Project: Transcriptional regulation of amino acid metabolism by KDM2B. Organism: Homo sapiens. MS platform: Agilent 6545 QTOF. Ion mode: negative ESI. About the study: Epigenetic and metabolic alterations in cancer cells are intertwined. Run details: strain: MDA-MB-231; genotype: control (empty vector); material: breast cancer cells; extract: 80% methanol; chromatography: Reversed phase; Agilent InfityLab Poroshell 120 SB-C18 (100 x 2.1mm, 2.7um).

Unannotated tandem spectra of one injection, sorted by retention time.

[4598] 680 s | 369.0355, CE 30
mz,intensity
112.984,11
132.858,8
170.986,7
178.991,7
198.996,14
205.009,39
212.994,7
216.988,28
225.014,62
236.994,11
242.988,7
244.984,100
247.000,11
248.997,8
264.989,100
269.007,11
284.997,28
305.005,8
333.055,6

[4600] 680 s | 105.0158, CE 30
mz,intensity
64.084,26
70.147,100
94.917,23

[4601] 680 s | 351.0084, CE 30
mz,intensity
93.118,6
149.074,5
170.986,8
187.017,12
198.999,16
201.014,6
206.985,16
216.988,7
218.029,12
219.026,30
224.995,6
226.993,52
227.998,7
244.984,12
247.000,100
248.997,7
250.995,9
264.989,6
267.005,21
310.973,6
314.033,7
330.978,10
332.043,7

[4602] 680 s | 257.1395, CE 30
mz,intensity
78.999,3
92.993,2
99.007,4
123.005,2
137.024,2
144.941,5
145.939,5
152.995,4
170.986,6
173.002,3
176.998,3
188.997,2
192.988,12
195.139,16
197.004,7
209.002,4
212.997,4
213.149,13
216.988,56
217.992,3
221.118,13
236.995,28
239.130,100
240.132,7
257.140,94

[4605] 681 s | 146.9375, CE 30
mz,intensity
58.957,8
70.015,7
87.924,39
90.931,10
93.127,6
102.948,100
103.919,9

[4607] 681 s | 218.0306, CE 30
mz,intensity
86.009,2
87.005,5
99.925,1
112.984,2
115.920,1
144.032,1
145.029,1
170.986,1
172.027,2
173.025,3
178.991,2
198.999,2
200.020,2
201.016,1
218.032,100

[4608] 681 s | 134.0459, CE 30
mz,intensity
51.950,5
62.886,5
92.024,6
107.035,18
118.980,6
134.046,100

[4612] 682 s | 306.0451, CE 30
mz,intensity
70.090,7
92.994,4
130.016,15
131.013,18
173.028,10
174.022,91
175.020,100
181.007,5
192.988,6
202.993,5
206.985,5
216.988,12
218.032,5
220.984,8
223.001,4
226.992,7
242.985,9
244.027,10
244.983,12
247.000,12
261.040,6
262.039,17
263.036,8
264.993,9
266.988,28
287.041,20
288.034,67
289.033,22

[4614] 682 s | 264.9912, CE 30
mz,intensity
68.994,35
103.000,12
112.984,100
130.016,7
130.992,30
132.021,5
133.017,17
174.023,5
175.020,13
176.995,4
178.991,8
181.007,4
194.987,24
197.001,5
201.014,4
204.991,10
216.988,24
218.032,13
219.028,15
220.033,5
221.030,6
224.996,15
235.020,4
243.990,6
244.983,41
246.027,5
247.022,10
264.988,61

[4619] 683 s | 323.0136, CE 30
mz,intensity
57.904,7
78.958,10
130.991,47
146.938,13
170.986,8
174.954,10
178.993,13
192.988,51
198.999,88
214.995,10
216.988,34
219.006,100
222.982,16
230.986,9
234.880,10
239.011,36
242.988,31
254.983,12
258.980,14
262.995,28
282.979,32
302.984,10

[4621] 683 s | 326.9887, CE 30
mz,intensity
52.951,2
57.033,2
63.985,2
92.994,3
136.908,5
138.905,2
146.938,10
198.999,2
203.013,2
216.988,2
223.020,3
238.993,2
242.985,100
243.990,4
247.000,4
262.991,4
266.987,22
286.994,8
307.001,4

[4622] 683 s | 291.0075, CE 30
mz,intensity
53.930,5
60.085,5
80.078,5
130.016,15
131.013,23
144.032,6
145.027,27
166.992,12
180.988,14
182.986,6
186.998,100
192.990,5
202.993,6
204.989,34
207.004,47
209.020,5
210.817,5
211.000,11
217.033,6
218.029,8
227.012,8
230.989,17
243.028,6
244.026,11
245.024,13
250.995,23
270.976,24

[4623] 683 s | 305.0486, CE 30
mz,intensity
72.077,4
120.044,6
130.015,17
131.012,14
145.027,4
154.992,10
173.027,41
174.023,100
175.020,49
178.991,4
181.007,11
192.988,10
198.996,6
201.014,9
216.988,16
220.984,23
224.998,12
236.994,4
243.031,9
244.026,8
244.983,36
261.039,14
262.039,10
264.988,28
284.994,11
286.042,9
287.040,53
288.034,44

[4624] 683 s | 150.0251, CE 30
mz,intensity
78.999,3
87.045,2
90.932,2
92.928,9
94.926,3
104.020,66
105.016,100
107.049,2
122.950,4
130.017,7
131.013,12
141.071,3

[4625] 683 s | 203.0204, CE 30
mz,intensity
75.003,1
99.925,1
115.920,2
116.995,2
129.020,5
130.016,17
154.992,2
156.018,1
157.014,28
158.011,100
159.954,5
174.023,1
175.950,2
182.986,6

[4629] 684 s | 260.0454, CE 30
mz,intensity
71.002,2
90.932,2
102.947,1
128.024,4
129.020,56
130.016,100
131.013,28
146.938,3
154.992,5
174.998,3
187.098,5
191.012,1
192.988,5
195.005,1
216.039,9
217.034,31
218.032,9
218.987,1
220.984,6
238.993,2
240.988,5
242.035,8
243.032,13
260.044,8

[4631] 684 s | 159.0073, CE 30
mz,intensity
61.980,3
68.994,4
70.998,4
86.992,7
92.994,6
97.065,8
102.026,3
102.987,19
114.988,28
116.926,5
130.016,27
130.983,100
131.984,8
144.997,5
149.022,4
159.007,27

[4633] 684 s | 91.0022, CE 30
mz,intensity
50.435,50
55.023,43
71.335,100
75.758,41
76.263,38
79.720,46

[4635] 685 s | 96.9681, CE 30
mz,intensity
70.990,1
78.958,100
79.956,6

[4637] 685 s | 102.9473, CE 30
mz,intensity
52.611,58
57.739,64
66.873,56
74.023,75
76.739,61
85.973,60
87.924,100

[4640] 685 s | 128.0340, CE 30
mz,intensity
53.960,16
59.913,16
128.033,100

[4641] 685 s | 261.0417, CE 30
mz,intensity
90.932,1
129.020,24
130.016,100
131.013,60
154.991,2
192.988,2
216.037,2
217.034,18
218.032,25
219.027,4
220.984,4
240.989,3
242.036,2
243.032,10
244.026,9
261.040,11

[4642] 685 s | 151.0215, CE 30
mz,intensity
70.902,6
91.920,2
92.927,8
94.925,2
104.020,16
105.016,100
107.049,2
122.950,4
130.016,2
131.013,7

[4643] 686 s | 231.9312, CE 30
mz,intensity
59.012,25
68.994,14
86.009,22
87.005,26
99.925,92
101.021,17
102.004,25
103.000,20
112.984,18
115.920,100
116.928,41
130.991,19
143.951,25
144.923,43
146.082,20
164.996,31
166.992,17
175.941,19
182.986,22
185.875,28
187.871,42
190.992,45
192.990,30
202.887,16
204.989,27
211.000,54
212.997,23
218.923,24

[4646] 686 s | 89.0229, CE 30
mz,intensity
59.660,4
71.060,9
71.638,5
76.071,4
89.023,100

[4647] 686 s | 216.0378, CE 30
mz,intensity
60.914,2
85.013,4
86.009,12
87.005,3
113.848,2
120.896,4
131.013,2
133.009,3
146.987,3
153.128,13
166.992,5
170.870,5
171.101,4
171.878,2
176.995,4
185.118,6
190.166,2
194.987,5
197.003,10
199.023,9
216.039,100

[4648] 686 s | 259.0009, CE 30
mz,intensity
68.994,4
102.948,36
103.918,3
108.954,3
128.024,19
129.020,88
130.016,70
131.013,8
142.991,4
146.938,100
154.992,17
170.986,4
174.998,34
187.095,4
190.927,10
192.988,19
195.005,7
198.980,7
210.997,3
215.040,7
216.040,21
217.033,16
217.992,5
218.987,10
230.986,6
238.993,17
241.039,5
242.035,12

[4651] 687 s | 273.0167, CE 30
mz,intensity
59.012,9
62.987,7
69.987,26
84.921,7
87.007,7
90.892,7
92.994,11
129.020,20
130.016,32
143.035,12
144.032,12
149.002,9
166.992,13
169.008,63
180.988,10
182.986,10
186.997,8
189.015,21
192.990,23
204.989,27
208.985,9
212.996,34
228.886,8
229.881,14
230.053,9
232.983,100
252.989,57

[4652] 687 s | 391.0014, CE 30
mz,intensity
69.953,20
184.012,4
214.863,4
216.988,10
227.012,4
227.753,4
241.163,4
244.984,4
264.989,5
266.985,100
286.994,39
371.007,4

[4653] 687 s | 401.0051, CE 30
mz,intensity
90.093,9
99.044,11
112.984,14
145.152,10
147.928,9
173.181,10
204.989,10
217.009,17
228.987,15
230.986,13
237.015,40
248.996,43
256.983,81
257.987,10
276.989,100
296.997,45
321.724,12
382.045,12
383.038,25
